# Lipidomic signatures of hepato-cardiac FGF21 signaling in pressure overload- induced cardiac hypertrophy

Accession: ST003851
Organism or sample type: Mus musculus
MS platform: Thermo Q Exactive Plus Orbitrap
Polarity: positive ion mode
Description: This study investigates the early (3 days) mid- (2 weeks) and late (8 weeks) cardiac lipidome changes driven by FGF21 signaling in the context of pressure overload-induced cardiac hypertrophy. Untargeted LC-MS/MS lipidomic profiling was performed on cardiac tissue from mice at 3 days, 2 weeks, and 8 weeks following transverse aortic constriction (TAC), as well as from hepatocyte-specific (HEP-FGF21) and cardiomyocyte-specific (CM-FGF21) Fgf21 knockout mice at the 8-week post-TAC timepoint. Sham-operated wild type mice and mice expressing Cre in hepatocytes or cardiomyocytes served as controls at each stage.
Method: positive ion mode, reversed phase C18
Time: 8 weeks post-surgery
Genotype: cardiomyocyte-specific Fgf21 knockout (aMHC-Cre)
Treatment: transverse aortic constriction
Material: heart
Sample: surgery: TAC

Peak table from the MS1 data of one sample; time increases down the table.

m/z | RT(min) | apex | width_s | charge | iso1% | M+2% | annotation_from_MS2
235.1919 | 0.16 | 1.9e6 | 8 | - | - | - |
229.1548 | 0.54 | 1.3e7 | 6 | - | - | - |
243.1833 | 0.54 | 5.1e6 | 13 | - | - | - |
202.1804 | 0.54 | 3.1e6 | 12 | - | - | - |
162.1126 | 0.54 | 2.2e6 | 8 | - | - | - |
204.1709 | 0.60 | 2.0e6 | 7 | - | - | - |
235.1919 | 0.63 | 2.1e6 | 31 | - | - | - |
264.2183 | 0.66 | 1.7e6 | 70 | - | - | - |
346.3106 | 0.76 | 7.1e6 | 8 | - | - | - |
304.3000 | 0.83 | 1.6e7 | 8 | - | - | - | C21H38N [M]+
880.6220 | 0.83 | 2.0e6 | 10 | - | - | - | C42H90NO17+
543.3838 | 0.83 | 1.8e6 | 6 | - | - | - |
836.5959 | 0.83 | 1.5e6 | 11 | - | - | - |
748.5430 | 0.86 | 5.3e6 | 7 | - | - | - |
704.5166 | 0.86 | 4.6e6 | 5 | 1 | 39 | - |
792.5694 | 0.86 | 2.8e6 | 7 | - | - | - |
616.4642 | 0.89 | 7.2e6 | 7 | - | - | - | C30H66NO11+
660.4904 | 0.89 | 7.0e6 | 7 | - | - | - |
572.4378 | 0.92 | 8.2e6 | 7 | - | - | - |
528.4117 | 0.92 | 6.7e6 | 7 | - | - | - |
374.3420 | 0.92 | 2.7e6 | 6 | - | - | - |
557.3993 | 0.92 | 1.5e6 | 13 | - | - | - |
510.2836 | 0.95 | 8.0e6 | 8 | 1 | 25 | - |
484.3850 | 0.95 | 6.7e6 | 8 | - | - | - |
440.3587 | 0.95 | 4.5e6 | 6 | - | - | - |
625.3833 | 0.95 | 1.8e6 | 8 | - | - | - |
396.3325 | 0.98 | 4.5e6 | 8 | - | - | - |
398.3270 | 0.98 | 3.0e6 | 6 | - | - | - |
355.2845 | 0.98 | 1.4e6 | 6 | - | - | - |
332.3312 | 1.01 | 6.5e7 | 8 | 1 | 24 | 3 | C23H42N+
520.3406 | 1.01 | 4.5e7 | 8 | - | - | - | LPC 18:2, C26H50NO7P [M+H]+
235.1919 | 1.01 | 1.9e6 | 27 | - | - | - |
466.2933 | 1.15 | 4.4e7 | 7 | 1 | 24 | - | LPE 17:1, C22H44NO7P [M+H]+
360.3626 | 1.20 | 1.1e7 | 7 | 1 | 27 | - |
184.0737 | 1.20 | 1.9e6 | 7 | - | - | - |
496.3400 | 1.24 | 2.0e8 | 6 | 1 | 26 | 4 |
400.3425 | 1.24 | 1.4e7 | 8 | - | - | - | CAR 16:0, C23H46NO4 [M]+
518.3225 | 1.24 | 3.2e6 | 9 | - | - | - | LPC 16:0, C24H50NO7P [M+Na]+
522.3564 | 1.27 | 1.0e7 | 10 | 1 | 28 | - | LPC 18:1, C26H52NO7P [M+H]+
496.3323 | 1.27 | 2.9e6 | 11 | - | - | - |
426.3583 | 1.30 | 7.4e6 | 8 | - | - | - | CAR 18:1, C25H47NO4 [M+H]+
360.3627 | 1.37 | 1.9e7 | 8 | 1 | 30 | - | C25H46N [M]+
510.3564 | 1.43 | 7.4e6 | 7 | 1 | 25 | - |
235.1919 | 1.46 | 2.1e6 | 49 | - | - | - |
264.2183 | 1.46 | 1.7e6 | 15 | - | - | - |
524.3714 | 1.72 | 1.7e8 | 7 | 1 | 29 | 5 |
546.3538 | 1.72 | 3.5e6 | 7 | - | - | - |
428.3738 | 1.72 | 3.1e6 | 7 | - | - | - |
482.3247 | 1.80 | 6.7e6 | 6 | - | - | - |
388.3940 | 1.90 | 4.5e6 | 6 | - | - | - |
235.1918 | 2.22 | 2.0e6 | 8 | - | - | - |
235.1919 | 2.47 | 2.0e6 | 15 | - | - | - |
186.1240 | 2.76 | 3.3e6 | 11 | - | - | - |
235.1919 | 2.76 | 2.5e6 | 24 | - | - | - |
177.1238 | 2.76 | 2.2e6 | 49 | - | - | - |
264.2183 | 2.76 | 2.2e6 | 93 | - | - | - |
230.1501 | 2.76 | 1.7e6 | 10 | - | - | - |
177.1238 | 3.14 | 1.6e6 | 122 | - | - | - |
723.5892 | 3.19 | 8.5e6 | 6 | - | - | - |
368.4253 | 3.29 | 3.1e6 | 118 | - | - | - | C25H54N+
264.2183 | 3.51 | 1.9e6 | 41 | - | - | - |
338.3418 | 3.54 | 7.0e6 | 8 | - | - | - | FA 22:1 amide, C22H43NO [M+H]+
235.1919 | 3.54 | 2.4e6 | 47 | - | - | - |
264.2183 | 3.82 | 1.9e6 | 15 | - | - | - |
235.1919 | 3.88 | 2.6e6 | 34 | - | - | - |
852.5555 | 4.01 | 1.7e6 | 7 | - | - | - |
264.2182 | 4.13 | 1.8e6 | 17 | - | - | - |
828.5551 | 4.20 | 1.0e7 | 9 | 1 | 47 | 14 | PC 40:9, C48H78NO8P [M+H]+
422.3995 | 4.23 | 1.2e7 | 7 | - | - | - |
878.5709 | 4.41 | 1.2e7 | 8 | 1 | 56 | 17 | PC 44:12, C52H80NO8P [M+H]+
786.5082 | 4.41 | 1.1e7 | 8 | 1 | 51 | - | PE 40:9, C45H72NO8P [M+H]+
754.5393 | 4.41 | 2.0e6 | 8 | 1 | 40 | - |
804.5551 | 4.48 | 7.8e6 | 10 | 1 | 48 | - | PC 38:7, C46H78NO8P [M+H]+
675.5446 | 4.48 | 2.0e6 | 7 | - | - | - | SM 32:1;O2, C37H75N2O6P [M+H]+
778.5394 | 4.54 | 1.5e7 | 9 | 1 | 45 | - | PC 36:6, C44H76NO8P [M+H]+
235.1917 | 4.60 | 2.4e6 | 11 | - | - | - |
780.5550 | 4.63 | 2.1e7 | 9 | 1 | 47 | 12 |
836.5237 | 4.66 | 2.5e6 | 8 | - | - | - | PE 44:12, C49H74NO8P [M+H]+
854.5706 | 4.70 | 1.4e7 | 8 | 1 | 54 | - | PC 42:10, C50H80NO8P [M+H]+
701.5602 | 4.70 | 7.7e6 | 10 | 1 | 41 | - | SM 34:2;O2, C39H77N2O6P [M+H]+
804.5551 | 4.76 | 2.1e7 | 15 | 1 | 53 | 13 | PC 38:7, C46H78NO8P [M+H]+
880.5866 | 4.79 | 4.2e6 | 9 | 1 | 60 | - | PC 44:11, C52H82NO8P [M+H]+
736.4923 | 4.82 | 2.3e6 | 7 | - | - | - | PE 36:6, C41H70NO8P [M+H]+
754.5393 | 4.85 | 2.1e6 | 9 | 1 | 46 | - |
599.5044 | 4.85 | 2.1e6 | 7 | - | - | - |
852.5518 | 4.91 | 2.5e6 | 17 | 1 | 53 | - |
830.5653 | 4.95 | 9.6e8 | 8 | 1 | 48 | 11 |
184.0736 | 4.95 | 1.5e7 | 8 | - | - | - |
770.5137 | 4.95 | 2.2e6 | 8 | - | - | - |
762.5083 | 4.98 | 1.6e7 | 8 | 1 | 47 | 13 | PE 38:7, C43H72NO8P [M+H]+
812.5249 | 4.98 | 5.3e6 | 8 | 1 | 43 | - | PE 42:10, C47H74NO8P [M+H]+
625.5200 | 4.98 | 2.1e6 | 8 | - | - | - |
730.5394 | 5.04 | 1.0e7 | 10 | 1 | 49 | 11 | PC 32:2, C40H76NO8P [M+H]+
689.5605 | 5.11 | 7.2e6 | 9 | 1 | 42 | - |
208.1447 | 5.14 | 1.7e6 | 47 | - | - | - |
601.5201 | 5.14 | 1.5e6 | 7 | - | - | - |
792.5553 | 5.16 | 2.4e7 | 9 | 1 | 49 | 12 | C45H79NO8P+
788.5237 | 5.23 | 2.0e8 | 10 | 1 | 52 | 13 |
903.6238 | 5.23 | 3.0e6 | 10 | - | - | - |
937.6292 | 5.23 | 1.5e6 | 8 | 1 | 53 | - |
810.5059 | 5.23 | 1.5e6 | 10 | - | - | - |
623.5045 | 5.23 | 1.4e6 | 10 | - | - | - |
806.5701 | 5.26 | 1.4e8 | 10 | 1 | 49 | 13 | PC 38:6, C46H80NO8P [M+H]+
756.5555 | 5.26 | 2.0e7 | 21 | 1 | 48 | 12 | PC 34:3, C42H78NO8P [M+H]+
856.5866 | 5.26 | 1.0e7 | 10 | 1 | 57 | 13 | PC 42:9, C50H82NO8P [M+H]+
764.5607 | 5.26 | 1.6e6 | 10 | - | - | - | PC O-36:6, C44H78NO7P [M+H]+
780.5558 | 5.29 | 2.6e7 | 10 | 1 | 47 | 12 | PC 36:5, C44H78NO8P [M+H]+
738.5083 | 5.33 | 1.9e6 | 8 | - | - | - |
832.5869 | 5.36 | 1.5e7 | 9 | 1 | 55 | 14 | PC 40:7, C48H82NO8P [M+H]+
719.5711 | 5.36 | 2.7e6 | 7 | - | - | - |
762.5085 | 5.36 | 2.2e6 | 7 | - | - | - |
264.2183 | 5.36 | 2.1e6 | 91 | - | - | - |
818.5710 | 5.39 | 7.4e6 | 11 | 1 | 50 | 13 | C47H81NO8P+
720.4977 | 5.39 | 2.0e6 | 7 | - | - | - |
862.6184 | 5.42 | 3.1e6 | 9 | 1 | 50 | - |
575.5045 | 5.45 | 7.9e6 | 9 | 1 | 37 | - | C37H68O5 [M+H-H2O]+
806.5909 | 5.45 | 2.2e6 | 7 | 1 | 39 | - |
764.5450 | 5.45 | 1.9e6 | 7 | - | - | - |
814.5758 | 5.48 | 7.2e6 | 9 | 1 | 48 | 15 |
750.5084 | 5.48 | 3.0e6 | 7 | 1 | 40 | - |
782.5707 | 5.51 | 1.4e8 | 10 | 1 | 46 | 12 |
768.5554 | 5.51 | 4.4e6 | 10 | 1 | 44 | - |
804.5533 | 5.51 | 2.7e6 | 11 | - | - | - |
746.5135 | 5.58 | 1.7e6 | 8 | - | - | - | C43H73NO7P+
764.5241 | 5.61 | 1.3e7 | 8 | 1 | 47 | 12 |
814.5399 | 5.61 | 7.9e6 | 8 | 1 | 49 | - |
738.5082 | 5.64 | 2.2e6 | 8 | - | - | - |
235.1919 | 5.67 | 2.5e6 | 68 | - | - | - |
790.5399 | 5.70 | 9.4e6 | 7 | 1 | 46 | - |
776.5241 | 5.70 | 4.5e6 | 9 | 1 | 44 | - |
816.5917 | 5.70 | 1.6e6 | 11 | 1 | 53 | - |
776.5603 | 5.73 | 1.9e6 | 7 | - | - | - | C45H79NO7P+
744.5550 | 5.76 | 7.6e6 | 9 | 1 | 44 | 12 | C41H79NO8P+
794.5715 | 5.76 | 3.4e6 | 11 | 1 | 55 | - |
858.6021 | 5.76 | 1.4e6 | 8 | - | - | - |
703.5768 | 5.80 | 1.4e8 | 10 | 1 | 42 | 9 |
806.5657 | 5.83 | 2.7e9 | 12 | 1 | 47 | 11 |
184.0735 | 5.83 | 4.8e7 | 12 | 1 | 6 | 1 |
740.5237 | 5.86 | 5.2e6 | 12 | 1 | 48 | - | PE 36:4, C41H74NO8P [M+H]+
201.7665 | 5.86 | 1.4e6 | 10 | - | - | - |
369.3516 | 5.90 | 3.3e6 | 10 | 1 | 30 | - | C27H45+
651.5361 | 5.90 | 2.0e6 | 10 | 1 | 60 | - |
790.5774 | 5.90 | 1.8e6 | 14 | 1 | 50 | - | PC O-38:7, C46H80NO7P [M+H]+
772.5294 | 5.93 | 4.2e7 | 10 | 1 | 49 | 11 | C45H75NO7P+
828.5512 | 5.93 | 2.0e6 | 25 | 1 | 46 | - |
706.5397 | 5.96 | 2.2e7 | 9 | 1 | 39 | 8 | C38H76NO8P [M+H]+
770.5711 | 5.96 | 3.3e6 | 15 | 1 | 49 | - | C43H81NO8P+
450.4307 | 5.99 | 3.5e6 | 8 | 1 | 36 | - |
832.5843 | 6.02 | 2.1e8 | 11 | 1 | 51 | 13 | PC 40:7, C48H82NO8P [M+H]+
746.5134 | 6.02 | 1.5e6 | 9 | - | - | - |
267.2542 | 6.05 | 1.4e6 | 23 | - | - | - |
729.5920 | 6.12 | 1.8e7 | 10 | 1 | 43 | 10 | SM 36:2;O2, C41H81N2O6P [M+H]+
215.1755 | 6.12 | 1.9e6 | 23 | - | - | - |
190.1341 | 6.12 | 1.9e6 | 25 | - | - | - |
185.1286 | 6.12 | 1.7e6 | 23 | - | - | - |
196.1447 | 6.12 | 1.7e6 | 19 | - | - | - | C10H18N3O+
293.2528 | 6.12 | 1.6e6 | 23 | - | - | - |
253.1658 | 6.12 | 1.4e6 | 19 | - | - | - |
836.5446 | 6.15 | 4.9e7 | 10 | 1 | 49 | 14 | PS 40:6, C46H78NO10P [M+H]+
951.6445 | 6.15 | 4.0e6 | 10 | 1 | 53 | - |
734.5133 | 6.15 | 3.3e6 | 10 | 1 | 44 | - |
651.5358 | 6.15 | 2.0e6 | 22 | 1 | 51 | - |
202.1440 | 6.15 | 1.7e6 | 12 | - | - | - |
732.5553 | 6.19 | 3.5e7 | 12 | 1 | 42 | 10 |
766.5755 | 6.19 | 3.6e6 | 14 | 1 | 48 | - | C44H81NO7P+
858.6016 | 6.25 | 1.0e7 | 10 | 1 | 50 | 16 | PC 42:8, C50H84NO8P [M+H]+
904.5918 | 6.25 | 9.7e6 | 10 | 1 | 55 | 14 |
887.5653 | 6.25 | 8.0e6 | 10 | 1 | 48 | - |
879.6233 | 6.25 | 5.0e6 | 12 | 1 | 59 | 20 |
946.6387 | 6.25 | 2.9e6 | 10 | 1 | 55 | - |
1002.6648 | 6.25 | 2.5e6 | 10 | 1 | 50 | - |
782.5675 | 6.28 | 1.3e9 | 10 | 1 | 49 | 13 |
764.5239 | 6.28 | 6.4e8 | 10 | 1 | 46 | 12 |
627.5358 | 6.28 | 4.4e7 | 10 | 1 | 42 | 10 |
623.5042 | 6.28 | 7.2e6 | 10 | 1 | 40 | - |
748.5293 | 6.35 | 5.0e6 | 10 | - | - | - |
653.5517 | 6.35 | 1.4e6 | 8 | - | - | - |
722.5136 | 6.38 | 6.1e6 | 8 | 1 | 40 | - |
790.5377 | 6.42 | 4.5e8 | 10 | 1 | 44 | 12 | C45H77NO8P+
808.5842 | 6.42 | 4.3e8 | 12 | 1 | 51 | 13 |
705.5922 | 6.45 | 2.5e7 | 8 | 1 | 45 | 10 | SM 34:0;O2, C39H81N2O6P [M+H]+
820.5849 | 6.45 | 1.3e7 | 10 | 1 | 55 | 16 | C47H83NO8P+
905.6392 | 6.45 | 4.9e6 | 10 | 1 | 52 | - |
649.5202 | 6.45 | 4.6e6 | 10 | 1 | 53 | - |
774.5449 | 6.45 | 2.0e6 | 8 | 1 | 51 | - |
603.5356 | 6.48 | 1.1e7 | 8 | 1 | 41 | - | C39H71O4+
880.5918 | 6.48 | 1.6e6 | 8 | - | - | - |
834.6019 | 6.51 | 9.0e6 | 21 | 1 | 54 | 13 | PC 40:6, C48H84NO8P [M+H]+
758.5669 | 6.55 | 9.9e8 | 12 | 1 | 41 | 9 | PC 34:2, C42H80NO8P [M+H]+
790.5736 | 6.55 | 3.6e8 | 10 | 1 | 55 | 16 | PC O-38:7, C46H80NO7P [M+H]+
577.5200 | 6.55 | 3.9e7 | 12 | 1 | 38 | 8 | C37H69O4+
184.0735 | 6.55 | 3.3e7 | 25 | 1 | 6 | - |
766.5595 | 6.55 | 7.1e6 | 12 | 1 | 42 | 11 | PG 34:1, C40H77O10P [M+NH4]+
749.5351 | 6.55 | 3.9e6 | 10 | 1 | 39 | - |
864.6335 | 6.55 | 3.1e6 | 13 | 1 | 44 | 18 |
812.5440 | 6.61 | 4.0e6 | 13 | 1 | 44 | - |
816.5556 | 6.67 | 5.0e6 | 10 | 1 | 47 | - |
724.5290 | 6.67 | 3.9e6 | 8 | 1 | 44 | - |
838.5607 | 6.67 | 1.8e6 | 14 | 1 | 51 | - |
820.5859 | 6.71 | 8.0e7 | 10 | 1 | 48 | 13 | C47H83NO8P+
717.5921 | 6.71 | 1.8e7 | 10 | 1 | 40 | 8 | SM 35:1;O2, C40H81N2O6P [M+H]+
784.5855 | 6.74 | 2.5e8 | 12 | 1 | 49 | 13 |
740.5246 | 6.74 | 6.0e7 | 10 | 1 | 43 | 10 | PE 36:4, C41H74NO8P [M+H]+
816.5915 | 6.74 | 3.2e7 | 12 | 1 | 54 | 15 | PC O-40:8, C48H82NO7P [M+H]+
651.5358 | 6.74 | 3.9e6 | 11 | 1 | 41 | - |
855.6234 | 6.74 | 1.5e6 | 8 | - | - | - |
965.6605 | 6.77 | 2.3e6 | 11 | 1 | 61 | - |
867.5874 | 6.77 | 2.2e6 | 11 | 1 | 48 | - |
202.1440 | 6.80 | 1.6e6 | 21 | - | - | - |
720.5554 | 6.84 | 1.2e7 | 11 | 1 | 40 | 9 | PC 31:0, C39H78NO8P [M+H]+
846.6021 | 6.84 | 2.5e6 | 11 | 1 | 53 | - |
264.2182 | 6.86 | 1.9e6 | 25 | - | - | - |
792.5908 | 6.89 | 9.4e7 | 11 | 1 | 49 | 12 | PC O-38:6, C46H82NO7P [M+H]+
603.5358 | 6.89 | 3.8e6 | 22 | 1 | 39 | - |
778.5401 | 6.89 | 3.3e6 | 11 | - | - | - |
881.6403 | 6.89 | 1.7e6 | 11 | 1 | 53 | - |
788.5454 | 6.89 | 1.6e6 | 13 | 1 | 48 | - |
766.5400 | 6.93 | 5.8e7 | 11 | 1 | 49 | 12 | C43H77NO8P+
629.5515 | 6.96 | 3.1e6 | 10 | - | - | - |
808.5863 | 7.02 | 5.5e7 | 12 | 1 | 49 | - |
716.5245 | 7.02 | 3.5e7 | 10 | 1 | 42 | 10 |
818.6071 | 7.02 | 1.4e7 | 12 | 1 | 49 | 15 |
792.5570 | 7.02 | 5.3e6 | 8 | 1 | 46 | 15 | C45H79NO8P+
743.6087 | 7.02 | 2.3e6 | 12 | 1 | 40 | - | SM 37:2;O2, C42H83N2O6P [M+H]+
1464.0444 | 7.06 | 2.1e6 | 8 | 1 | 103 | - |
748.5266 | 7.09 | 5.0e8 | 10 | 1 | 43 | 12 |
766.5753 | 7.09 | 6.7e7 | 11 | 1 | 48 | 13 | C44H81NO7P+
1496.0493 | 7.09 | 8.4e6 | 10 | 1 | 87 | 34 |
863.6287 | 7.09 | 6.2e6 | 10 | 1 | 49 | 17 |
607.5094 | 7.09 | 3.4e6 | 10 | 1 | 36 | - |
266.2842 | 7.09 | 3.3e6 | 10 | - | - | - |
364.2612 | 7.09 | 3.0e6 | 10 | - | - | - |
385.2738 | 7.09 | 2.9e6 | 10 | 1 | 22 | - |
508.2829 | 7.09 | 1.6e6 | 9 | - | - | - |
526.2937 | 7.09 | 1.4e6 | 8 | - | - | - |
746.5722 | 7.15 | 4.6e6 | 21 | 1 | 47 | - |
778.5396 | 7.18 | 3.7e7 | 9 | 1 | 47 | 11 | PE 39:6, C44H76NO8P [M+H]+
249.1962 | 7.18 | 1.5e6 | 79 | - | - | - |
742.5402 | 7.21 | 2.4e7 | 10 | 1 | 45 | 11 | C41H77NO8P+
263.2230 | 7.21 | 4.2e6 | 67 | - | - | - |
235.1918 | 7.21 | 2.5e6 | 61 | - | - | - |
193.1701 | 7.21 | 2.1e6 | 81 | - | - | - |
202.1440 | 7.21 | 1.7e6 | 30 | - | - | - |
796.5860 | 7.24 | 2.8e7 | 12 | 1 | 47 | 12 | C45H83NO8P+
804.5911 | 7.24 | 2.8e6 | 13 | - | - | - |
250.2026 | 7.24 | 2.0e6 | 61 | - | - | - |
214.1552 | 7.24 | 1.7e6 | 57 | - | - | - |
774.5447 | 7.28 | 2.2e8 | 10 | 1 | 51 | 13 | C45H77NO7P+
228.1708 | 7.28 | 9.9e6 | 59 | 1 | 12 | 16 |
810.6021 | 7.28 | 9.3e6 | 13 | 1 | 49 | 13 | PC 38:4, C46H84NO8P [M+H]+
252.2182 | 7.28 | 3.9e6 | 67 | - | - | - |
161.1075 | 7.28 | 3.7e6 | 79 | 1 | 14 | - |
223.1636 | 7.28 | 3.6e6 | 63 | - | - | - |
239.2118 | 7.28 | 3.6e6 | 81 | 1 | 15 | - |
178.1421 | 7.28 | 3.2e6 | 79 | - | - | - |
176.1185 | 7.28 | 3.0e6 | 77 | - | - | - |
235.1807 | 7.28 | 2.4e6 | 79 | - | - | - |
889.6444 | 7.28 | 2.3e6 | 12 | 1 | 64 | - |
185.1287 | 7.28 | 2.1e6 | 49 | - | - | - |
184.1445 | 7.28 | 1.7e6 | 82 | - | - | - |
804.5557 | 7.28 | 1.5e6 | 12 | 1 | 52 | - |
203.1545 | 7.31 | 3.1e7 | 79 | 1 | 15 | 2 | C13H19N2+
292.2495 | 7.31 | 1.0e7 | 77 | 1 | 17 | - |
224.1758 | 7.31 | 1.0e7 | 81 | - | - | - |
163.1231 | 7.31 | 9.1e6 | 81 | - | - | - | C10H15N2+
176.1436 | 7.31 | 8.5e6 | 106 | - | - | - | C12H18N+
217.1701 | 7.31 | 6.6e6 | 63 | - | - | - | C14H21N2+
192.1578 | 7.31 | 6.3e6 | 81 | - | - | - |
241.1911 | 7.31 | 5.2e6 | 65 | - | - | - |
251.1866 | 7.31 | 4.9e6 | 79 | - | - | - |
193.1338 | 7.31 | 4.3e6 | 106 | - | - | - |
184.1697 | 7.31 | 4.2e6 | 79 | 1 | 13 | - |
249.2074 | 7.31 | 3.8e6 | 81 | - | - | - |
278.2339 | 7.31 | 3.3e6 | 67 | 1 | 17 | - |
185.1367 | 7.31 | 3.3e6 | 79 | - | - | - |
244.1908 | 7.31 | 3.3e6 | 79 | - | - | - |
238.1551 | 7.31 | 3.1e6 | 61 | - | - | - |
192.1497 | 7.31 | 2.9e6 | 79 | - | - | - |
199.1443 | 7.31 | 2.6e6 | 81 | - | - | - |
262.1914 | 7.31 | 2.4e6 | 63 | - | - | - |
190.1342 | 7.31 | 2.3e6 | 57 | - | - | - |
264.2183 | 7.31 | 2.2e6 | 42 | - | - | - |
253.2023 | 7.31 | 2.1e6 | 65 | - | - | - |
266.2339 | 7.31 | 1.9e6 | 63 | - | - | - |
277.2387 | 7.31 | 1.9e6 | 77 | - | - | - |
252.1707 | 7.31 | 1.8e6 | 63 | - | - | - |
796.5269 | 7.31 | 1.6e6 | 14 | 1 | 48 | - |
201.1600 | 7.31 | 1.6e6 | 67 | - | - | - |
208.1334 | 7.31 | 1.4e6 | 67 | - | - | - |
226.1914 | 7.31 | 1.4e6 | 77 | - | - | - |
166.1229 | 7.34 | 9.5e6 | 81 | - | - | - | C10H16NO+
221.1650 | 7.34 | 4.9e6 | 79 | - | - | - |
270.2176 | 7.34 | 4.6e6 | 63 | - | - | - |
822.6022 | 7.34 | 3.7e6 | 11 | 1 | 52 | - |
155.1181 | 7.34 | 2.5e6 | 104 | - | - | - | C8H15N2O+
279.2179 | 7.34 | 2.1e6 | 75 | - | - | - |
306.2289 | 7.34 | 1.8e6 | 65 | - | - | - |
251.2230 | 7.34 | 1.5e6 | 63 | - | - | - |
229.1548 | 7.34 | 1.5e6 | 61 | - | - | - |
179.1181 | 7.37 | 5.7e6 | 65 | - | - | - |
242.1863 | 7.37 | 5.1e6 | 61 | 1 | 14 | 23 |
306.2652 | 7.37 | 4.7e6 | 63 | 1 | 19 | - |
241.2023 | 7.37 | 4.3e6 | 61 | 1 | 14 | - |
277.2023 | 7.37 | 4.2e6 | 63 | - | - | - |
208.1810 | 7.37 | 3.6e6 | 63 | - | - | - |
207.1494 | 7.37 | 3.4e6 | 81 | - | - | - |
261.1962 | 7.37 | 2.7e6 | 65 | 1 | 18 | - |
213.1599 | 7.37 | 2.4e6 | 81 | - | - | - |
234.1854 | 7.37 | 2.2e6 | 67 | - | - | - |
221.1762 | 7.37 | 2.0e6 | 65 | - | - | - | C12H21N4+
222.1965 | 7.37 | 1.8e6 | 63 | - | - | - |
267.2543 | 7.37 | 1.8e6 | 61 | - | - | - |
223.1918 | 7.37 | 1.7e6 | 65 | - | - | - |
239.1754 | 7.37 | 1.7e6 | 79 | - | - | - |
255.2179 | 7.37 | 1.5e6 | 61 | - | - | - |
257.1860 | 7.37 | 1.4e6 | 67 | - | - | - |
750.5449 | 7.41 | 1.2e7 | 9 | 1 | 44 | 10 |
237.1599 | 7.41 | 1.0e7 | 79 | - | - | - | C13H21N2O2+
237.1710 | 7.41 | 7.0e6 | 79 | - | - | - |
214.1803 | 7.41 | 6.4e6 | 81 | - | - | - | C12H24NO2+
178.1341 | 7.41 | 5.3e6 | 63 | - | - | - |
223.1806 | 7.41 | 3.6e6 | 81 | - | - | - |
211.1443 | 7.41 | 3.4e6 | 81 | - | - | - | C11H19N2O2+
180.1497 | 7.41 | 2.9e6 | 77 | - | - | - | C10H18N3+
185.1650 | 7.41 | 2.8e6 | 65 | - | - | - | C10H21N2O+
251.1755 | 7.41 | 2.7e6 | 61 | - | - | - |
284.2332 | 7.41 | 2.6e6 | 63 | - | - | - |
264.2071 | 7.41 | 2.6e6 | 61 | - | - | - |
263.2118 | 7.41 | 2.3e6 | 63 | - | - | - |
228.1959 | 7.41 | 2.2e6 | 79 | - | - | - |
234.1603 | 7.41 | 2.1e6 | 79 | - | - | - |
172.1334 | 7.41 | 1.8e6 | 79 | - | - | - | C9H18NO2+
239.1866 | 7.41 | 1.8e6 | 65 | - | - | - |
272.2220 | 7.41 | 1.6e6 | 69 | - | - | - |
209.1287 | 7.41 | 1.5e6 | 81 | - | - | - |
198.1603 | 7.41 | 1.4e6 | 65 | - | - | - |
215.1392 | 7.41 | 1.4e6 | 63 | - | - | - |
204.1497 | 7.43 | 5.6e6 | 81 | - | - | - |
199.1807 | 7.43 | 3.5e6 | 79 | - | - | - |
179.1544 | 7.43 | 3.0e6 | 81 | - | - | - |
223.1443 | 7.43 | 2.0e6 | 79 | - | - | - | C12H19N2O2+
253.1659 | 7.43 | 1.7e6 | 61 | - | - | - |
252.1231 | 7.43 | 1.7e6 | 65 | - | - | - |
742.5759 | 7.46 | 1.7e7 | 15 | 1 | 44 | 10 | PC O-34:3, C42H80NO7P [M+H]+
768.5916 | 7.46 | 8.0e6 | 17 | 1 | 47 | 12 | PC O-36:4, C44H82NO7P [M+H]+
250.1915 | 7.46 | 6.9e6 | 61 | 1 | 17 | - |
165.1388 | 7.46 | 6.1e6 | 81 | - | - | - |
196.1811 | 7.46 | 2.7e6 | 81 | - | - | - | C11H22N3+
208.1446 | 7.46 | 1.8e6 | 63 | - | - | - |
222.1603 | 7.50 | 2.9e7 | 63 | - | - | - | C12H20N3O+
236.1759 | 7.50 | 2.5e7 | 63 | 1 | 14 | - | C13H22N3O+
766.5397 | 7.50 | 1.2e7 | 15 | 1 | 46 | 6 |
168.1385 | 7.50 | 9.5e6 | 81 | - | - | - | C10H18NO+
256.2019 | 7.50 | 7.9e6 | 61 | - | - | - |
181.1337 | 7.50 | 7.6e6 | 106 | - | - | - | C10H17N2O+
154.1228 | 7.50 | 6.9e6 | 106 | - | - | - |
194.1654 | 7.50 | 6.9e6 | 63 | - | - | - | C11H20N3+
238.1914 | 7.50 | 6.1e6 | 81 | - | - | - |
276.2071 | 7.50 | 4.4e6 | 63 | - | - | - |
227.1755 | 7.50 | 4.1e6 | 81 | - | - | - |
265.2023 | 7.50 | 3.9e6 | 61 | - | - | - |
151.1232 | 7.50 | 3.8e6 | 79 | - | - | - | C9H15N2+
248.1758 | 7.50 | 3.4e6 | 63 | 1 | 17 | - |
160.1334 | 7.50 | 3.0e6 | 81 | - | - | - | C8H18NO2+
197.1287 | 7.50 | 2.3e6 | 79 | - | - | - |
237.1961 | 7.50 | 2.1e6 | 65 | - | - | - |
210.1603 | 7.50 | 2.1e6 | 77 | - | - | - | C11H20N3O+
248.2122 | 7.50 | 2.0e6 | 63 | - | - | - |
196.1447 | 7.50 | 1.9e6 | 29 | - | - | - |
283.2492 | 7.50 | 1.8e6 | 67 | - | - | - |
225.1599 | 7.50 | 1.7e6 | 79 | - | - | - |
212.1758 | 7.50 | 1.6e6 | 63 | - | - | - |
266.1863 | 7.50 | 1.5e6 | 61 | - | - | - |
247.1806 | 7.50 | 1.4e6 | 67 | - | - | - |
772.5864 | 7.53 | 1.9e7 | 10 | 1 | 47 | 11 | C43H83NO8P+
804.5916 | 7.53 | 6.2e6 | 10 | 1 | 43 | - |
247.1999 | 7.53 | 1.9e6 | 79 | - | - | - |
237.2074 | 7.53 | 1.5e6 | 67 | - | - | - |
794.6072 | 7.56 | 1.7e7 | 10 | 1 | 49 | 13 | PC O-38:5, C46H84NO7P [M+H]+
777.5639 | 7.56 | 1.6e6 | 8 | - | - | - |
800.5601 | 7.56 | 1.5e6 | 8 | - | - | - |
724.5291 | 7.63 | 3.3e7 | 12 | 1 | 43 | 11 |
810.6029 | 7.63 | 1.3e7 | 10 | 1 | 49 | 14 |
834.5968 | 7.66 | 2.8e9 | 12 | 1 | 50 | 10 | PC 40:6, C48H84NO8P [M+H]+
184.0735 | 7.66 | 4.4e7 | 16 | 1 | 6 | - |
208.7742 | 7.66 | 1.9e6 | 10 | - | - | - |
731.6082 | 7.69 | 7.0e7 | 10 | 1 | 43 | 10 | SM 36:1;O2, C41H83N2O6P [M+H]+
744.5913 | 7.72 | 7.1e6 | 14 | 1 | 43 | 11 |
750.5443 | 7.76 | 5.4e7 | 12 | 1 | 45 | 11 |
860.6155 | 7.76 | 9.8e6 | 12 | 1 | 53 | 17 |
754.5389 | 7.76 | 4.0e6 | 10 | 1 | 47 | - | PE 37:4, C42H76NO8P [M+H]+
856.5815 | 7.76 | 1.9e6 | 26 | - | - | - | C48H84NO8P [M+Na]+
762.5443 | 7.79 | 3.7e6 | 12 | - | - | - | C44H77NO7P+
768.5553 | 7.79 | 1.8e6 | 10 | 1 | 50 | - |
734.5707 | 7.83 | 3.4e8 | 14 | 1 | 46 | 12 |
790.7744 | 7.83 | 5.5e6 | 12 | 1 | 68 | 27 |
789.7683 | 7.83 | 3.5e6 | 12 | - | - | - |
1468.1326 | 7.86 | 4.8e6 | 10 | 1 | 97 | 48 |
792.5914 | 7.86 | 2.5e6 | 14 | - | - | - |
237.1710 | 7.89 | 5.6e6 | 31 | - | - | - |
